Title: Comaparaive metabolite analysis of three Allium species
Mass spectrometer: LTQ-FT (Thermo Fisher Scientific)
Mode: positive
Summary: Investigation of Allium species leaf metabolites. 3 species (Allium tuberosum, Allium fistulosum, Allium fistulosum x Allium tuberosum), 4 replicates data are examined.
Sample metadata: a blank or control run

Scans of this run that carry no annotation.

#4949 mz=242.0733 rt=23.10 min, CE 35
81.1131:12 91.0175:6 93.0995:8 146.1539:8 154.0744:9 159.1543:20 171.1530:13 175.9942:5 185.0803:23 186.0749:22 188.0130:8 192.1638:7 197.2430:11 201.0547:100 204.0055:9 206.0549:70 213.0652:25 214.0242:51 218.9220:6 223.2745:11 224.2269:7 227.1221:7

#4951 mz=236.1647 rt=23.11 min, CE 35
86.0926:51 87.0996:28 151.1721:7 166.1077:100

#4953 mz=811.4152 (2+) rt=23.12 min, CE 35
666.1127:15 680.0776:48 680.9886:11 722.7178:13 736.5883:100 737.6092:20 787.8494:10 788.5895:15 793.1973:8 794.1003:6 801.6461:5 994.4221:4 1065.5314:8 1164.5813:18 1165.5815:9 1221.5742:7 1222.6190:4

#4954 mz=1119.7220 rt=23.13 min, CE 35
947.5737:30 1064.6329:100 1104.8037:63

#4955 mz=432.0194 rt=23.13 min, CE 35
399.0241:52 400.0560:23 413.1224:38 414.3007:31 415.0834:100 416.0111:39

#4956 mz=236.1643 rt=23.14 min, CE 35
86.0693:54 151.1550:7 166.0548:100

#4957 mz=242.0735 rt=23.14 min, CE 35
88.0052:7 135.1366:9 157.1233:17 167.9834:13 169.1535:10 173.1176:7 176.0637:14 185.1903:12 186.0686:7 191.9997:32 196.0284:12 197.9956:37 201.1847:100 203.9375:23 205.0731:27 205.9100:38 208.1745:14 221.2014:7 224.2348:46 226.2264:22 228.2696:17 232.8736:11

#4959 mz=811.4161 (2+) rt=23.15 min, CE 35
666.0297:14 680.1332:53 681.0648:10 722.6231:14 727.6872:6 736.6170:100 737.5165:22 788.1404:18 789.0417:7 793.2672:7 794.0770:4 801.7453:5 994.4424:5 1065.5834:7 1066.5479:4 1164.5859:16 1165.5969:9 1221.5356:6

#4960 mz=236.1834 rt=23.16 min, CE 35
86.0540:51 151.0548:8 166.0972:100

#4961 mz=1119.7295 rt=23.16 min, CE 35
662.8350:12 898.9203:30 981.5576:52 1022.9644:34 1031.4540:35 1034.2883:100 1069.5453:34 1083.3119:7

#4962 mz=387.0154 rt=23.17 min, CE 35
337.9915:4 339.0011:15 340.0098:11 350.0397:30 350.9971:66 352.9728:32 353.9948:74 355.0390:25 355.9197:38 367.2097:7 368.0287:33 368.8651:44 370.1516:7 370.9997:48 371.9352:100

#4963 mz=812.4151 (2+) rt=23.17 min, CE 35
666.1563:5 667.0281:11 680.3478:27 681.1530:34 722.9661:7 723.6739:9 736.7685:34 737.4977:100 738.4643:5 789.0778:27 793.8660:6 794.5013:6 802.6594:8 1066.5354:5 1067.4341:5 1164.6566:5 1165.6425:11 1166.5742:12 1167.5574:5 1223.5663:6

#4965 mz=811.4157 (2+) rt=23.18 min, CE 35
665.7784:7 666.5405:6 680.0362:46 681.0710:12 722.3776:7 723.0601:8 727.6959:4 736.6099:100 737.5040:19 788.0824:17 788.9455:4 793.5284:8 801.6954:5 994.5393:4 1065.4761:7 1164.5149:18 1165.5652:9 1221.5779:6 1222.5654:5

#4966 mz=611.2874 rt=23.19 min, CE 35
195.0842:12 196.0903:6 236.0941:6 365.2386:7 366.2488:12 368.2443:6 369.2762:10 397.2390:43 398.2671:100 399.3021:16 436.2212:7 437.1874:15 448.1924:43 449.2291:92 450.2565:18 578.2645:36 579.2795:8

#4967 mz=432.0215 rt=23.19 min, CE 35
399.0422:49 400.0432:56 413.0974:47 414.0875:46 414.9949:100 415.9432:87 423.1813:5

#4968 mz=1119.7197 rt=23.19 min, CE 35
1073.6304:100 1103.2324:27

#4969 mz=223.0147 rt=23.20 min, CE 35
207.0860:100 209.0799:8

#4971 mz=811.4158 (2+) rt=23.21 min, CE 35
666.1411:11 680.0939:41 680.9919:10 722.5898:12 736.5394:100 737.5090:19 788.1211:15 789.1199:6 793.1783:5 793.8717:4 801.7109:6 1065.4331:7 1164.5042:16 1165.4771:10 1221.6008:6

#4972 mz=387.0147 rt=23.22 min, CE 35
338.3066:5 339.0518:12 339.9748:15 350.1209:22 351.0249:74 353.0521:22 353.9996:76 355.0563:17 355.9233:43 368.0570:21 368.8979:52 370.3238:5 371.1929:44 371.9890:100

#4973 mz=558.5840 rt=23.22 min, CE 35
456.4409:15 461.8188:11 462.5345:88 465.7274:14 471.6642:100 472.2867:9 497.2093:5 498.0463:5 503.2321:15 503.9106:6 509.3567:8 537.7308:4 543.8765:15 546.4479:12 547.1047:19

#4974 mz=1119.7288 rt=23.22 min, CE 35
485.3688:32 973.2627:52 1052.4082:15 1084.1624:8 1092.0186:100 1104.1118:7

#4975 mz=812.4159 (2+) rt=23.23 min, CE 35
666.2154:7 666.8815:8 667.4937:5 679.9690:8 680.7379:40 681.4872:18 723.1290:11 724.0446:5 736.7263:26 737.5309:100 738.5068:11 788.8458:12 789.4985:13 794.2243:7 794.8678:4 802.5685:8 1066.4888:4 1067.4775:4 1165.5544:8 1166.5739:13 1167.5022:6 1223.5989:6

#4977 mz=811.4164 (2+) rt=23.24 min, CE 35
666.0731:13 679.7983:29 680.5424:32 722.6272:13 727.7886:6 736.5712:100 737.4998:21 788.0430:18 793.1453:7 793.9209:6 801.7998:7 1065.4365:6 1164.5537:16 1165.5850:11 1221.5521:7 1222.5295:4

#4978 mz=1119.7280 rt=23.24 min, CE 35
420.0779:45 954.2972:100 1101.4940:69

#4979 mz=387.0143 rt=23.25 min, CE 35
337.9424:10 338.9799:21 339.9871:10 350.0093:56 350.9705:56 352.1281:5 353.0650:64 354.0614:59 355.0179:45 355.9529:37 356.7853:5 367.7606:53 368.7883:43 370.0749:14 370.9894:100 371.9445:79

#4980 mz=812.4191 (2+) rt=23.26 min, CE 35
667.1129:7 680.1756:14 680.8543:28 681.4729:16 723.2922:11 724.0934:5 728.3252:4 736.6737:25 737.5294:100 738.5472:7 788.8188:14 789.5186:10 794.1964:9 795.0449:5 802.7010:9 1066.4965:5 1165.5945:10 1166.6123:14 1167.5901:5 1223.5842:6

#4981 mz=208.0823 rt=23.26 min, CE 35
138.0799:17 180.0882:5 190.2412:4 191.9642:100 193.0165:5 193.9618:16

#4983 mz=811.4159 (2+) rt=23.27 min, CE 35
666.0776:21 666.9688:4 680.0786:75 680.9958:17 722.6668:20 728.1351:6 736.3145:91 737.0425:100 788.0707:26 789.0527:6 792.7595:5 793.4760:11 801.7172:8 994.4453:7 1065.4855:12 1066.4915:6 1164.5670:28 1165.5354:17 1166.6279:6 1221.6259:13 1222.6267:7

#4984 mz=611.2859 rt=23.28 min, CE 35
195.0672:13 196.1887:6 236.1705:8 237.2664:6 365.2374:6 366.2843:13 368.1970:7 369.2280:11 397.3381:52 398.2960:98 399.3543:15 436.2263:7 437.1704:13 448.2610:46 449.2365:100 450.2359:21 578.2850:33 579.2817:8 593.2480:5

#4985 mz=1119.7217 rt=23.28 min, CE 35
649.7163:12 879.6144:36 1022.4730:25 1064.9294:100 1087.5964:22

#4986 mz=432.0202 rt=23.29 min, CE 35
398.9078:57 400.0642:37 413.1349:44 414.2391:30 415.0791:100 415.9906:42 423.0856:9

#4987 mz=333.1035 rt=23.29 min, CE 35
223.0402:22 249.9253:32 258.7212:17 274.7060:15 277.0612:10 287.1769:71 289.0046:17 289.9407:13 291.7334:8 297.7337:10 303.9836:33 304.9505:10 305.9352:51 306.8755:8 307.9888:59 311.8943:10 315.2340:36 317.0256:13 317.9813:100 321.6791:15 325.9297:38 329.9426:12

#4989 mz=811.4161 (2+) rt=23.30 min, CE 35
308.2687:6 666.0631:19 680.1137:80 681.0590:18 722.7172:22 728.0375:7 736.3687:100 737.0435:100 737.8674:6 787.8516:16 788.5803:18 793.2237:12 794.0320:6 802.0110:10 994.5485:9 1065.4590:10 1066.5488:6 1164.5654:26 1165.6118:18 1166.6405:7 1221.5161:12 1222.5637:7

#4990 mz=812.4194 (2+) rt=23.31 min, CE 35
666.6553:14 667.4587:5 680.2546:18 680.9910:52 682.1393:5 723.2316:12 724.1524:5 736.8829:53 737.5870:100 738.5303:12 789.0543:26 794.2767:11 802.3986:5 803.0372:9 1066.5656:8 1067.5160:7 1164.5847:6 1165.5541:13 1166.5977:20 1167.5227:6 1222.6718:5 1223.6514:7

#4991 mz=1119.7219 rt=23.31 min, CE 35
771.6054:100 776.0689:19 920.9779:13 1083.2054:25 1087.4514:24 1102.2003:11

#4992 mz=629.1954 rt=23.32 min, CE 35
206.9708:18 223.1601:41 224.0977:22 355.1415:49 356.1631:37 371.1818:78 372.0651:100 445.0610:16 446.0029:40 498.7719:15 543.0069:24 544.2010:20 548.7661:99 567.1625:21 567.9074:33 573.6708:41 583.0205:40 587.6984:19 593.5635:29 610.2548:25 613.4079:24 617.0682:17

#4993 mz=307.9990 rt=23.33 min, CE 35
175.0450:9 201.9847:25 208.1056:10 209.1472:10 244.0313:89 245.1362:12 265.8993:54 266.8664:98 280.0084:100

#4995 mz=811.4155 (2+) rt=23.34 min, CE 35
665.7534:8 666.4907:6 680.1107:50 681.0316:11 722.3051:5 723.0376:8 736.5732:100 737.4512:18 788.1552:20 789.0585:5 793.1774:9 802.1066:5 1065.4653:8 1164.5654:17 1165.5527:11 1221.5702:8 1222.5754:7

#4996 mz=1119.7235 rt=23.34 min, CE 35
485.5837:76 804.3878:59 1005.7146:31 1031.4321:100 1047.8850:19 1059.8217:50

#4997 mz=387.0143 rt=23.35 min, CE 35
339.0651:14 340.0488:13 350.0042:16 350.9893:76 352.9734:18 354.0108:75 354.9668:13 355.9303:44 367.8159:16 368.8271:54 371.0974:37 371.9490:100

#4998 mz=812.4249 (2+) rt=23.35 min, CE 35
666.2140:8 667.0759:13 680.6392:51 681.5214:26 723.2870:12 724.0587:6 728.6500:7 737.1899:100 738.0136:58 788.9391:14 789.5519:20 794.6252:9 802.8012:7 1067.5177:5 1165.5748:12 1166.5735:14 1167.5364:8 1223.7113:6 1224.6705:4

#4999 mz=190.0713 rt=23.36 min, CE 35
144.9557:13 149.1086:9 162.1345:12 165.2019:6 168.1194:7 169.1421:100 172.0958:13 174.9394:40 177.8244:30 179.0400:4 181.1002:8

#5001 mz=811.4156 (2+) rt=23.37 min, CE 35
665.8942:8 666.5543:6 680.1103:49 681.0837:8 722.4024:7 723.1454:6 736.5840:100 737.5104:16 787.8463:9 788.5505:9 793.1999:6 794.1132:5 801.7172:5 1065.5078:6 1164.5830:15 1165.6072:10 1221.5548:7

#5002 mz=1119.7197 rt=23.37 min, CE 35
1119.3098:100

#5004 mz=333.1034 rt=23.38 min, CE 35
209.0598:9 222.9229:21 249.8363:60 273.3391:10 276.9666:13 287.0203:100 289.0490:16 291.7236:25 295.1624:7 303.9215:20 304.9816:33 305.8046:40 306.8148:8 307.9437:45 312.1336:15 315.1090:22 316.8394:35 317.8689:70 319.0264:8 322.0300:9 324.1665:26 331.0055:17

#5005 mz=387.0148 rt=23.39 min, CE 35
337.9705:4 338.9978:16 339.9768:13 349.9809:22 351.0038:74 353.0204:22 354.0127:75 355.0802:19 355.9153:41 367.7469:20 368.7565:62 370.0423:5 371.0015:41 371.9535:100 373.7278:4

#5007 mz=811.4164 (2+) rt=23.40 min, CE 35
665.7589:7 666.5665:7 680.0568:51 681.0531:13 722.6223:14 727.9429:4 736.6147:100 737.5067:27 788.0793:19 789.1388:6 793.1439:6 793.9207:5 801.7060:8 994.4704:5 1065.5244:9 1164.5657:15 1165.5695:11 1221.5627:7 1222.6481:5

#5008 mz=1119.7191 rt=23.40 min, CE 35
609.3462:27 897.9821:11 973.5222:41 993.3684:18 1061.2887:100 1099.3243:27

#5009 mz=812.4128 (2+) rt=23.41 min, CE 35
666.1961:8 667.0188:13 680.6107:66 681.5102:14 722.8348:7 723.5517:12 728.6056:7 736.7405:43 737.3903:100 738.0251:26 789.0644:29 794.1769:13 802.4286:5 803.0663:7 1066.5864:7 1067.5022:6 1164.5492:7 1165.5134:13 1166.5347:19 1222.5693:5 1223.5583:8

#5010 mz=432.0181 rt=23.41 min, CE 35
399.0204:65 400.1000:37 413.1156:61 414.2094:36 415.0467:100 416.0337:59 417.8239:6 422.9249:15

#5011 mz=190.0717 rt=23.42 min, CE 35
119.0418:5 120.0574:11 134.1208:4 144.9897:18 146.1140:7 148.0539:7 148.9306:12 162.0337:8 165.0280:9 169.0812:100 172.0824:10 175.0361:59 178.0704:13

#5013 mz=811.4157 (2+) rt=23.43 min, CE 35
665.9020:6 666.5630:8 679.8359:24 680.5811:31 722.3727:8 722.9797:7 727.7565:4 736.6102:100 737.6351:17 788.1005:15 793.0961:6 793.9807:6 801.7430:5 1065.5005:7 1164.5415:17 1165.5690:9 1221.5074:6

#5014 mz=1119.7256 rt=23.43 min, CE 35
973.6559:30 998.7277:100 1003.6545:42 1032.2595:78

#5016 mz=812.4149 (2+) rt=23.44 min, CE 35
666.3174:9 667.1061:12 680.3288:33 681.0809:47 722.7569:4 723.5366:14 728.6232:6 736.9038:56 737.5927:100 738.4964:7 788.8835:26 789.7483:9 794.4175:14 802.6325:12 1066.4613:6 1067.5023:6 1164.5813:5 1165.5747:14 1166.5465:20 1167.5955:7 1222.5699:4 1223.5935:8

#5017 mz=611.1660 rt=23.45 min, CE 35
195.1038:13 196.0574:7 236.1421:5 365.2532:7 366.2623:12 368.1793:6 369.2188:8 397.2416:45 398.2202:100 399.2533:15 436.2424:8 437.1763:12 448.1674:41 449.1809:92 450.1895:16 578.1843:35 579.2040:8 592.2677:5 593.3455:5

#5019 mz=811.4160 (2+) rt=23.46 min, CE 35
665.8190:11 666.5249:14 679.9120:53 680.5313:46 722.5857:16 723.5141:8 727.7249:7 736.2783:100 737.0219:99 737.9918:6 788.1117:30 792.9613:7 793.7114:11 801.7475:11 994.4226:5 1065.4519:12 1066.5363:10 1164.4622:26 1165.5134:15 1166.6443:5 1221.5635:8 1222.5583:5

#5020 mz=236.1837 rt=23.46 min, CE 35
86.0610:45 87.0838:25 151.1219:8 166.0938:100

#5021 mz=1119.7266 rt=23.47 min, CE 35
905.4952:63 1082.5330:100 1104.7803:28

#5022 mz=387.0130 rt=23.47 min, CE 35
338.9937:16 339.9672:14 350.0830:23 350.9642:81 353.0234:23 354.0346:79 354.9987:14 355.9584:48 367.8600:21 368.7790:62 370.3640:10 371.1162:37 371.9650:100 373.0039:5

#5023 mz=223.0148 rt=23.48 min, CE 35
207.0014:100 209.0409:8

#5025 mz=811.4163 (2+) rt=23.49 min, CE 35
666.0754:13 680.0739:53 680.8995:8 722.3387:5 723.0723:11 736.5878:100 737.5042:28 788.0958:15 788.9643:5 793.2861:6 794.1584:4 802.1354:6 994.4894:5 1065.5208:5 1066.5686:4 1164.5771:18 1165.5214:10 1221.5498:6 1222.5066:6

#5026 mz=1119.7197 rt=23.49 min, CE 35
949.8098:100

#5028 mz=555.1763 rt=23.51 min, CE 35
356.1349:41 370.9265:25 371.9680:100 407.4778:17 457.7405:35 471.4799:17 498.9339:17 508.9726:29 512.0933:27 513.8425:15 519.8992:47 527.7945:25 529.5231:21 530.5170:20 534.6298:24 536.2216:27 537.2432:60 538.1018:34 539.5464:51 542.9242:41 545.7908:17 548.5460:37
